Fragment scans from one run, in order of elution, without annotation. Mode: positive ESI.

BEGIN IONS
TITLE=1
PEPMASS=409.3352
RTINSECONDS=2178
353.144 999
391.320 954
184.076 675
407.290 551
178.131 415
173.098 370
183.864 363
109.064 357
389.173 357
391.184 350
189.159 337
135.118 331
213.163 324
393.165 324
END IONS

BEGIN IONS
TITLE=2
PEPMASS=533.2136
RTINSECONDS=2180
533.213 999
531.363 867
137.057 805
142.939 658
391.322 550
158.095 441
228.073 434
462.377 434
421.318 418
530.362 410
207.141 403
245.227 403
342.854 395
201.060 387
END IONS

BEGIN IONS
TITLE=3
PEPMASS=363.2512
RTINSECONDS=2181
363.249 999
361.280 948
361.102 325
165.083 289
264.130 289
203.126 279
123.041 274
91.053 249
126.090 228
345.206 223
361.654 223
251.195 218
305.757 198
361.167 193
END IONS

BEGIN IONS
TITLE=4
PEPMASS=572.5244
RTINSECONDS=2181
472.322 999
569.406 968
570.358 968
166.056 953
380.277 953
437.835 938
116.108 922
137.126 845
297.257 845
570.495 845
366.697 815
570.726 815
344.188 799
557.601 768
END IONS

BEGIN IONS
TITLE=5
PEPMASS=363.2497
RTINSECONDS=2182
363.249 999
337.682 333
347.267 333
361.267 333
234.148 286
360.192 281
273.174 276
93.066 270
226.957 265
154.968 260
348.258 260
327.266 250
208.147 245
114.051 239
END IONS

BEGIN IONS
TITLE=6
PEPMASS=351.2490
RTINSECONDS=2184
351.248 999
349.237 599
349.173 518
167.020 466
349.194 407
200.876 392
169.095 377
331.302 370
304.249 363
107.071 340
199.152 333
349.314 318
313.285 311
349.743 311
END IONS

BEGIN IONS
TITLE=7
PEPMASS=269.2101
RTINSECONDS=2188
267.227 999
125.065 382
267.185 376
172.095 351
249.170 351
190.082 333
114.096 321
194.128 321
225.074 321
211.170 284
134.937 265
219.065 240
138.125 234
200.186 234
END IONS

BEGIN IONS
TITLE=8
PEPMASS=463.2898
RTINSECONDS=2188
463.295 999
149.100 471
447.251 260
341.313 255
273.161 234
145.098 221
451.733 221
160.092 212
225.235 212
242.170 212
177.111 203
187.144 203
195.007 203
325.284 203
END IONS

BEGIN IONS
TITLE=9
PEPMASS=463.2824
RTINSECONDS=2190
288.015 999
461.253 999
365.142 914
461.279 914
109.101 871
149.103 828
163.122 785
427.376 785
444.405 785
105.068 771
425.373 771
177.119 728
237.073 728
321.251 728
END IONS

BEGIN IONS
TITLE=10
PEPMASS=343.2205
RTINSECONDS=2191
333.149 999
147.112 939
279.235 899
287.115 879
312.136 879
205.083 859
282.284 859
341.207 859
243.213 839
105.066 819
198.141 759
341.123 759
251.255 740
121.106 719
END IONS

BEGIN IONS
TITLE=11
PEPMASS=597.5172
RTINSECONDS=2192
595.376 999
597.522 868
595.294 596
245.165 585
135.122 575
428.195 565
203.133 555
235.163 535
355.303 535
273.250 515
553.192 504
163.143 494
299.187 494
594.497 484
END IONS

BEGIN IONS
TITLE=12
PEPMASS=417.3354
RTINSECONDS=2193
321.143 999
273.227 782
197.081 739
399.245 662
415.284 662
173.127 640
159.049 608
255.215 608
245.143 586
180.042 576
192.094 576
220.070 576
199.080 565
205.080 565
END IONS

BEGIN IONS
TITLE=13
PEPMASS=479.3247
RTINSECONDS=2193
479.323 999
425.359 476
477.411 335
249.182 329
165.099 322
310.228 322
135.124 315
343.222 315
424.365 309
411.241 302
125.097 282
165.090 282
231.180 282
233.197 282
END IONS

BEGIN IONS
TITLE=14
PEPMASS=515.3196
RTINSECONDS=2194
515.325 999
512.332 473
513.361 394
415.274 368
107.017 355
183.110 342
384.203 342
501.512 342
292.126 329
469.234 329
228.160 309
423.500 309
407.330 302
512.467 302
END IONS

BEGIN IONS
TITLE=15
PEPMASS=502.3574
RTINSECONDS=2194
502.352 999
500.343 622
454.339 476
500.379 417
186.144 384
499.373 384
484.400 377
120.081 370
445.344 370
70.037 337
337.401 337
252.021 324
130.005 318
277.142 318
END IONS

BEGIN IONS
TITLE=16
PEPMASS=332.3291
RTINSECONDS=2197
332.330 999
262.330 388
163.020 375
289.153 375
149.132 348
302.213 335
300.260 322
313.282 322
99.011 315
145.100 315
219.099 309
163.122 302
177.174 296
258.198 296
END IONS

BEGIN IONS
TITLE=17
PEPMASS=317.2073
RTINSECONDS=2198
205.040 999
113.148 978
157.106 958
255.032 937
291.185 937
248.056 916
315.160 874
249.012 853
315.192 833
167.996 791
263.158 770
273.986 770
285.033 749
232.081 728
END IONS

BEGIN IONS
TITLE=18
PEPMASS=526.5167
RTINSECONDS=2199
524.323 999
523.324 818
526.520 704
283.270 685
483.353 619
142.028 533
439.730 533
366.750 514
376.212 504
383.356 504
166.061 495
262.195 495
173.022 466
204.150 466
END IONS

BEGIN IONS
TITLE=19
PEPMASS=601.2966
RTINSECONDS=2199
601.295 999
598.366 314
159.910 267
598.518 259
146.108 255
205.818 251
598.479 251
218.905 235
135.839 227
345.163 227
426.254 227
219.141 223
390.264 219
187.149 211
END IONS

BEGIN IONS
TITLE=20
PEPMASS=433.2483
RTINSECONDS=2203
431.308 999
431.295 666
413.299 590
418.173 580
158.984 571
121.099 552
201.054 542
203.078 514
253.023 495
147.035 476
190.131 476
320.866 476
351.196 476
173.023 466
END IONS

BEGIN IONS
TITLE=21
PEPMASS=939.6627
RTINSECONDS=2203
481.332 999
482.329 453
443.352 262
356.263 156
675.861 142
751.996 142
336.190 139
802.508 139
117.087 136
477.296 136
368.230 131
483.330 131
864.076 131
248.176 128
END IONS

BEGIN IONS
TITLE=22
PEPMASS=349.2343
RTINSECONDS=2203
347.255 999
148.044 808
105.062 657
279.105 630
333.377 616
267.245 589
286.845 589
272.209 561
321.123 561
347.223 561
118.971 520
153.804 507
250.251 493
283.287 479
END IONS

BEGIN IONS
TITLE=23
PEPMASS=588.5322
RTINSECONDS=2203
588.535 999
238.145 263
365.160 250
228.815 245
428.281 245
221.112 237
253.217 228
413.260 223
586.309 223
248.135 219
96.092 215
586.707 210
586.391 206
198.975 202
END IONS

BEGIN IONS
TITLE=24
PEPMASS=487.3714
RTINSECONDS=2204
487.372 999
313.279 810
485.296 500
470.351 432
485.328 426
223.154 408
314.274 384
323.142 384
207.098 372
485.314 372
415.270 360
484.825 353
249.085 347
485.786 347
END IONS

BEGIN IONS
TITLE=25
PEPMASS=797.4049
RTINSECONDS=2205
797.397 999
795.531 686
339.190 491
656.580 479
302.697 408
569.736 367
273.163 349
159.114 343
794.530 343
303.040 331
421.239 331
646.405 331
258.204 325
342.312 319
END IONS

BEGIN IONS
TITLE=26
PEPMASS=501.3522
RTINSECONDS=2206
501.358 999
499.344 730
133.102 128
403.003 105
199.149 99
419.450 99
461.833 99
218.147 95
431.312 95
314.278 93
189.118 90
173.865 88
209.028 88
309.163 88
END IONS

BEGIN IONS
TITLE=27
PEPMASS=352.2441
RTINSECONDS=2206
352.247 999
313.287 431
331.295 230
129.077 174
237.103 164
111.081 152
171.116 146
350.272 143
267.183 136
338.336 136
188.108 133
350.651 133
219.220 130
350.164 130
END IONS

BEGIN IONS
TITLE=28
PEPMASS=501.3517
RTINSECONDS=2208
501.358 999
499.344 256
498.359 193
499.367 184
149.137 104
207.165 104
486.345 104
460.332 100
295.168 97
175.985 95
191.086 91
487.310 91
451.224 89
484.216 89
END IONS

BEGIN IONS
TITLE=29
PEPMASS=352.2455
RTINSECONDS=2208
352.245 999
331.300 547
332.304 314
208.146 237
217.202 237
259.128 220
250.722 211
101.043 207
334.226 198
350.254 194
264.971 185
313.316 185
213.168 172
313.288 172
END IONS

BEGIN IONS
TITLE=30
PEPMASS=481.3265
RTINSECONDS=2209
481.321 999
479.299 339
231.132 211
299.258 211
117.089 197
290.870 187
116.065 183
435.271 183
202.129 180
313.274 180
357.137 180
435.196 180
436.300 180
247.174 176
END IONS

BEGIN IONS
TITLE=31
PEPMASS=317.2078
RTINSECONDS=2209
317.206 999
314.789 223
260.170 197
293.681 162
286.161 159
105.035 153
158.981 153
315.220 137
151.000 134
281.241 134
315.153 134
226.229 127
270.698 127
315.347 121
END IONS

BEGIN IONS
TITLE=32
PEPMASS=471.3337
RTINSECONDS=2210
468.258 999
469.283 962
469.323 804
454.288 731
453.303 719
260.205 706
161.129 694
177.121 658
411.215 658
259.128 633
263.197 633
415.237 633
215.176 621
237.149 609
END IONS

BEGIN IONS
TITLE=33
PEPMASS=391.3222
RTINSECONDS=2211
389.269 999
109.104 708
205.163 583
124.044 520
191.180 520
151.074 489
213.974 479
351.103 479
149.025 468
107.085 458
159.119 458
356.286 458
389.238 458
331.260 448
END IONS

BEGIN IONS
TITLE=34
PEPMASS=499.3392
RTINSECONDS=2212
499.338 999
497.361 514
496.373 269
497.333 269
265.126 213
158.966 190
496.811 180
133.108 177
107.100 174
441.776 170
204.141 167
283.163 167
188.864 160
278.070 157
END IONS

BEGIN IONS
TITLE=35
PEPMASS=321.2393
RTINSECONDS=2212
321.242 999
123.116 478
265.266 470
151.084 452
124.066 427
151.118 376
171.035 367
305.215 367
187.149 359
279.228 350
301.202 341
305.267 316
135.120 307
289.140 290
END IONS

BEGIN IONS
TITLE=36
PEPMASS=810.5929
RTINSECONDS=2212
184.074 999
335.130 734
810.594 595
146.982 548
343.229 367
808.502 362
605.543 335
608.257 321
352.242 316
751.531 316
282.307 279
468.416 279
423.230 274
137.061 270
END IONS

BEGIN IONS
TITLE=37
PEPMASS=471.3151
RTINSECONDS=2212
469.385 999
207.095 919
203.179 666
263.120 666
137.101 654
106.065 632
393.733 632
374.189 620
293.188 609
469.355 609
469.154 597
435.312 585
414.270 574
463.010 574
END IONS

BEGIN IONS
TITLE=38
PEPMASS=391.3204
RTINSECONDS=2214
123.045 999
355.269 858
155.178 844
255.118 746
279.112 732
260.103 704
159.119 690
345.292 676
371.315 676
389.277 676
149.055 662
178.099 662
149.025 633
311.236 633
END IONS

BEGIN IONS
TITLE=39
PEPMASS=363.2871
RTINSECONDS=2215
361.275 999
123.044 747
361.239 572
121.068 503
278.126 488
136.090 397
108.966 374
163.069 351
226.969 343
119.146 336
158.961 336
126.068 328
301.257 320
361.094 320
END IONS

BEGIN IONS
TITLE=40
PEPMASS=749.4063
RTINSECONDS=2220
749.402 999
605.549 339
746.475 336
745.495 198
284.127 187
439.959 172
709.355 172
184.070 162
302.227 159
321.232 157
431.314 157
282.176 151
605.938 151
747.448 146
END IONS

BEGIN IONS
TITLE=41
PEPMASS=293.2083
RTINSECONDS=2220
293.210 999
105.072 283
171.129 283
220.128 276
248.219 263
291.229 243
125.092 237
253.155 237
261.152 177
137.070 151
277.221 118
229.194 72
149.832 33
END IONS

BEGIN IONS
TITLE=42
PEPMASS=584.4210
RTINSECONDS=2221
566.382 999
137.059 702
417.377 353
581.356 353
568.403 343
582.445 323
567.399 318
242.095 307
48.021 297
102.059 297
424.052 297
582.368 292
94.070 282
221.088 282
END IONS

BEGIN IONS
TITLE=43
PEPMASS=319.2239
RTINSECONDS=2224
319.226 999
317.210 133
177.132 67
255.064 67
257.186 67
297.123 64
161.066 60
281.199 60
203.179 59
257.091 57
95.085 56
215.071 56
113.083 51
303.234 50
END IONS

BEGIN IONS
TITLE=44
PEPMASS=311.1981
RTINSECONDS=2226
311.200 999
149.029 166
262.127 163
293.228 160
206.195 151
296.691 151
233.947 141
150.993 138
243.204 138
236.154 135
242.120 126
309.250 126
309.215 114
119.083 101
END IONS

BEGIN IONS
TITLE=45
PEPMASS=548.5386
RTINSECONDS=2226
419.260 999
546.357 891
479.282 525
341.317 518
487.271 518
545.435 410
181.161 381
419.320 381
523.259 381
493.320 374
327.197 366
378.321 359
378.417 359
501.395 359
END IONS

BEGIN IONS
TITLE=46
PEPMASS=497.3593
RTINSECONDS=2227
497.359 999
495.341 438
494.568 233
495.559 174
491.930 160
444.881 157
435.250 149
495.386 149
495.273 146
226.953 138
295.224 135
289.190 132
111.123 126
431.376 126
END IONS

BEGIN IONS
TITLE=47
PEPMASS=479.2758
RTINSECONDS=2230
341.305 999
462.306 205
479.274 205
477.319 196
342.312 191
310.318 187
476.388 171
137.066 150
420.106 129
390.873 127
459.844 127
179.178 122
477.332 120
152.146 115
END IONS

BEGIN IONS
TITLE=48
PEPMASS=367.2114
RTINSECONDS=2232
367.216 999
365.273 240
231.146 176
312.251 170
333.700 164
215.150 158
331.177 158
247.171 154
221.150 148
280.063 148
315.263 145
209.187 139
328.076 139
227.110 132
END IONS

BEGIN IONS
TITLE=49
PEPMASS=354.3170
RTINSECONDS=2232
331.311 999
332.314 677
292.204 448
105.072 433
335.264 425
177.135 417
314.289 417
313.183 409
315.241 409
354.316 409
103.072 385
160.078 378
266.290 378
296.292 362
END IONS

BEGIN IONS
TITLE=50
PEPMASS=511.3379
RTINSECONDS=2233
511.340 999
508.321 683
465.339 616
413.271 586
414.250 563
509.271 563
509.326 518
237.121 496
246.983 466
376.386 458
257.222 413
396.068 383
498.302 376
169.106 360
END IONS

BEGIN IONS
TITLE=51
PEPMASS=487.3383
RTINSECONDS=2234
487.343 999
485.389 507
371.204 252
469.312 208
485.312 205
449.267 199
485.784 170
237.143 164
333.141 164
123.087 151
135.122 148
208.968 148
343.299 148
411.361 148
END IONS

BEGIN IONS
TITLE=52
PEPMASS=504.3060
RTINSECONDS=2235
504.312 999
177.052 840
501.351 725
195.002 646
245.146 619
502.319 601
375.202 566
310.732 557
209.938 530
467.312 513
202.084 478
307.170 478
411.143 451
164.011 442
END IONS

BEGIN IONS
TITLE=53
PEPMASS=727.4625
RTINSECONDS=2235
727.463 999
589.533 391
339.284 313
725.504 313
184.073 298
175.137 250
446.528 224
624.732 224
661.192 224
253.159 220
283.936 216
351.732 216
129.098 209
369.405 205
END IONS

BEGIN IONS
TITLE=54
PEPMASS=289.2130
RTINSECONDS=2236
289.215 999
271.045 351
273.154 310
269.166 297
121.912 270
220.928 263
157.004 243
151.123 223
189.126 223
267.050 223
220.975 189
153.060 182
282.794 162
222.100 155
END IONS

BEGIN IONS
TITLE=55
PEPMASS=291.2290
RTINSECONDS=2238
289.211 999
230.164 832
158.960 749
269.054 733
288.808 716
194.979 699
289.251 699
145.107 683
235.128 666
152.122 633
156.096 583
259.132 549
267.063 549
289.136 533
END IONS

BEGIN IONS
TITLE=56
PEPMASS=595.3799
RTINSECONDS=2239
595.386 999
495.380 282
156.111 230
592.353 219
480.308 205
592.400 202
593.437 202
345.214 191
525.267 191
356.289 181
593.359 181
477.188 178
489.138 174
228.144 171
END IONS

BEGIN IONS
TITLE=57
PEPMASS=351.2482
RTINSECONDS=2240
351.253 999
349.280 482
162.108 321
307.766 281
331.301 281
303.262 276
161.061 271
349.182 271
301.226 251
349.232 251
280.929 241
263.210 236
281.142 221
336.172 221
END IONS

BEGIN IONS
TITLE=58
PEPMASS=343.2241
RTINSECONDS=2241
123.112 999
126.969 999
215.997 979
214.000 960
341.250 960
305.190 921
111.041 901
143.083 901
302.131 901
341.122 901
135.117 882
187.076 862
303.226 862
305.261 842
END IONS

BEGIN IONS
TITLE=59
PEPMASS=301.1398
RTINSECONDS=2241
301.142 999
244.148 354
299.202 342
119.092 308
218.988 297
174.795 291
183.191 285
91.060 280
231.164 257
227.098 251
169.999 234
268.811 234
129.071 223
201.014 200
END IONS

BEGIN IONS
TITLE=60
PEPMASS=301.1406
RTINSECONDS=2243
301.141 999
299.200 266
285.278 133
235.075 131
91.053 121
91.067 114
121.112 114
212.229 112
240.126 107
97.863 100
276.091 96
264.234 89
145.107 84
150.103 84
END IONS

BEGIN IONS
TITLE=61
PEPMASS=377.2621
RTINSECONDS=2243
281.250 999
377.266 679
375.260 483
100.078 379
119.096 379
375.214 333
138.059 327
319.201 327
148.112 294
213.099 294
375.341 294
172.994 287
282.254 287
305.312 287
END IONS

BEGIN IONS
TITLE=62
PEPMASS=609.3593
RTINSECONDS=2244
609.360 999
606.377 312
606.438 308
116.084 280
433.407 243
312.136 222
49.063 214
147.105 214
193.118 210
133.093 206
466.315 206
555.397 206
605.882 206
244.142 201
END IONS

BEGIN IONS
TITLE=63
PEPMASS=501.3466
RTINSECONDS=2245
501.350 999
499.377 909
499.328 578
166.097 385
137.064 343
153.075 343
451.331 343
193.074 331
172.999 313
461.255 307
467.329 307
368.184 301
321.244 295
458.277 289
END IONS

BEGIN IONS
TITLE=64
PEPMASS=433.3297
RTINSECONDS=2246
433.328 999
431.185 812
162.133 570
338.293 541
127.037 532
122.000 514
197.023 514
255.209 504
225.826 495
217.144 486
283.247 486
184.069 476
418.242 476
134.029 467
END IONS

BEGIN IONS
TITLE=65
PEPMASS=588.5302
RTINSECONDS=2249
588.534 999
267.094 219
586.505 207
569.439 189
147.121 159
163.150 159
196.062 156
188.146 147
256.094 147
217.135 144
572.456 144
124.036 141
305.139 138
549.703 138
END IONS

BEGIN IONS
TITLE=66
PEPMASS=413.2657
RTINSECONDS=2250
413.269 999
411.357 226
276.748 199
410.776 190
411.305 190
171.116 152
329.232 146
129.025 144
393.357 144
410.234 144
255.194 135
95.087 130
107.081 119
259.119 119
END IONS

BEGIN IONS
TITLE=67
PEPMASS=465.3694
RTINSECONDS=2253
465.369 999
463.300 355
138.040 346
387.276 336
463.346 288
418.269 279
356.221 269
311.173 259
347.160 255
377.255 250
389.160 245
214.104 235
377.331 226
82.997 221
END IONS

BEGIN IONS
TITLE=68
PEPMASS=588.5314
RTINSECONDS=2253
588.527 999
123.120 151
585.314 142
586.469 127
187.086 117
274.170 106
361.309 106
499.331 106
445.716 104
584.872 99
237.072 97
465.313 97
472.253 97
335.234 95
END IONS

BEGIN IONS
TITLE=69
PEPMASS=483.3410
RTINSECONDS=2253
481.327 999
483.342 771
481.285 616
157.104 258
199.143 247
293.218 213
247.058 190
395.209 190
403.242 186
137.152 179
310.151 179
480.351 179
379.190 171
305.249 167
END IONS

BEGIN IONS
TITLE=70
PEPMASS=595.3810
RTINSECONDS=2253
595.385 999
319.224 339
301.132 330
592.409 309
593.368 274
592.872 261
310.304 253
226.154 249
241.063 249
592.367 249
224.164 244
360.112 244
593.461 236
121.105 223
END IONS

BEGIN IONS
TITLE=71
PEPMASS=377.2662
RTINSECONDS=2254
377.264 999
192.003 475
375.250 468
173.083 412
105.070 398
268.211 349
320.239 328
361.264 321
237.231 314
281.258 314
257.225 307
165.104 272
375.191 265
317.310 245
END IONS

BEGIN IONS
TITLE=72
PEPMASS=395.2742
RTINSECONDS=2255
395.274 999
287.192 447
393.255 440
393.215 394
212.168 381
310.059 375
203.193 368
171.118 355
95.101 342
174.984 342
121.099 329
272.258 309
307.240 309
379.294 309
END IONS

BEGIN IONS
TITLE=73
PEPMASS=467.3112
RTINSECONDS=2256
467.315 999
465.371 661
421.265 214
121.108 134
422.275 134
182.162 125
192.119 125
465.262 123
465.294 119
164.066 117
455.320 117
351.234 104
432.357 104
145.076 102
END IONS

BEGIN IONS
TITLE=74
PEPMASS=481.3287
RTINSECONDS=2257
479.307 999
310.149 536
109.101 359
420.323 346
161.135 333
479.268 333
172.111 327
104.108 320
159.054 307
309.192 307
465.259 307
168.112 300
147.114 294
479.818 294
END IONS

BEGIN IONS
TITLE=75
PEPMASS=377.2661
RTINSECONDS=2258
377.263 999
375.252 885
157.099 319
291.335 307
217.112 295
285.201 295
286.223 295
259.129 289
181.116 271
290.243 271
216.146 265
123.081 247
232.142 241
123.045 235
END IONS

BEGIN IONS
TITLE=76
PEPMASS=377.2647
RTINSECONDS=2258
377.261 999
375.283 607
375.243 411
187.154 346
213.168 300
239.177 300
374.259 300
215.144 294
248.297 274
372.864 261
120.066 255
341.246 248
133.105 242
205.194 242
END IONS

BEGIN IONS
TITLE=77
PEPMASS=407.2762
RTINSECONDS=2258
407.281 999
264.268 582
389.185 582
320.224 504
326.227 495
405.189 487
147.085 460
296.170 460
283.253 452
293.092 452
201.172 426
310.283 417
333.344 400
111.068 382
END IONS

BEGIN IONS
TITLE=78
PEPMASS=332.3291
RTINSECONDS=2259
332.331 999
95.085 277
135.068 258
147.121 253
240.284 244
121.105 234
217.155 234
330.251 234
330.211 229
193.129 220
215.792 220
139.082 210
178.160 201
296.256 201
END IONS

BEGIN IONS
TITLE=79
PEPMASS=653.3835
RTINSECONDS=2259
653.388 999
651.412 289
651.463 260
509.458 256
463.875 240
342.200 220
407.251 220
195.811 214
171.127 207
193.115 207
218.165 207
329.050 197
413.320 181
650.525 181
END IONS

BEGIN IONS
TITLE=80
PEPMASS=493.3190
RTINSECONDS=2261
493.316 999
215.138 290
207.095 256
310.147 235
473.149 214
305.208 206
397.252 206
411.244 206
490.600 197
216.149 193
145.100 189
214.177 189
451.284 189
474.413 189
END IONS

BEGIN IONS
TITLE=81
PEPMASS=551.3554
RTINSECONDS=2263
551.355 999
270.277 153
549.340 141
549.525 121
514.367 117
548.398 117
203.175 110
124.038 108
530.313 102
147.118 100
164.119 97
185.076 95
264.273 95
474.373 95
END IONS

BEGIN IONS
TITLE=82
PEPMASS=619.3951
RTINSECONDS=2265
619.401 999
277.091 536
617.442 493
617.475 385
480.300 361
255.096 325
312.202 319
376.201 313
267.938 301
437.162 295
283.282 289
131.000 283
278.097 283
238.262 277
END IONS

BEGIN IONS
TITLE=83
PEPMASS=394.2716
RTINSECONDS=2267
394.271 999
149.028 180
83.895 142
392.320 109
353.200 100
310.213 90
339.131 90
392.176 88
201.169 86
339.076 86
342.306 86
147.107 84
159.124 84
335.286 84
END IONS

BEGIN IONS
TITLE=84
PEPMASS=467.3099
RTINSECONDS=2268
465.299 999
467.314 804
465.369 663
421.272 262
149.095 124
449.289 111
423.332 108
400.186 106
284.120 104
169.059 103
218.150 101
444.119 101
324.380 99
208.971 97
END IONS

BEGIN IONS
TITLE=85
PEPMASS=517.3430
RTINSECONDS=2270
517.344 999
515.333 790
515.338 617
387.323 372
500.313 326
299.113 316
209.037 280
482.358 275
162.006 260
292.163 255
449.344 255
514.002 250
188.115 245
311.204 235
END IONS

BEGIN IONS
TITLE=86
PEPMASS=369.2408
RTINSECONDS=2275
369.236 999
367.330 195
261.220 182
158.099 179
184.130 172
297.191 172
139.105 162
303.182 162
324.340 152
136.122 149
176.109 149
350.301 149
354.253 142
313.256 139
END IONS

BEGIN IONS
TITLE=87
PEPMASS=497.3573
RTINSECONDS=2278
497.359 999
495.313 720
124.039 502
271.982 428
314.305 416
357.280 416
464.919 372
202.981 360
306.237 341
463.287 335
181.126 329
226.137 329
347.234 316
327.240 298
END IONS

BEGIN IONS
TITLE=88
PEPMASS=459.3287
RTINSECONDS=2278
459.331 999
457.318 418
173.127 247
417.322 240
439.311 209
163.033 175
189.164 172
440.333 169
345.258 165
107.089 162
188.102 159
213.142 159
341.144 156
171.064 153
END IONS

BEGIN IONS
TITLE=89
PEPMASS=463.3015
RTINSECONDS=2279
463.302 999
461.314 351
460.324 246
131.079 197
425.348 191
137.028 178
202.075 155
315.975 144
441.804 142
159.033 134
135.119 131
188.096 131
417.337 129
205.163 126
END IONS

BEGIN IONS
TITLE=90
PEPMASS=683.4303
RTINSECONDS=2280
683.437 999
546.356 370
104.105 243
681.397 211
487.288 208
681.591 186
636.389 181
323.134 173
664.385 165
197.128 159
671.528 157
681.384 157
95.089 154
247.830 154
END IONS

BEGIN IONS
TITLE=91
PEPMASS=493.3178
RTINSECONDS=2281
490.821 999
493.315 777
491.279 469
490.066 345
309.170 327
408.973 321
433.303 314
339.141 302
107.085 296
121.110 290
490.312 284
133.098 278
416.304 278
453.326 278
END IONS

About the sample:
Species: Mus musculus
Instrument: maXis
Material: cecum
Dataset: Autism MIA mouse model 20140808
MassIVE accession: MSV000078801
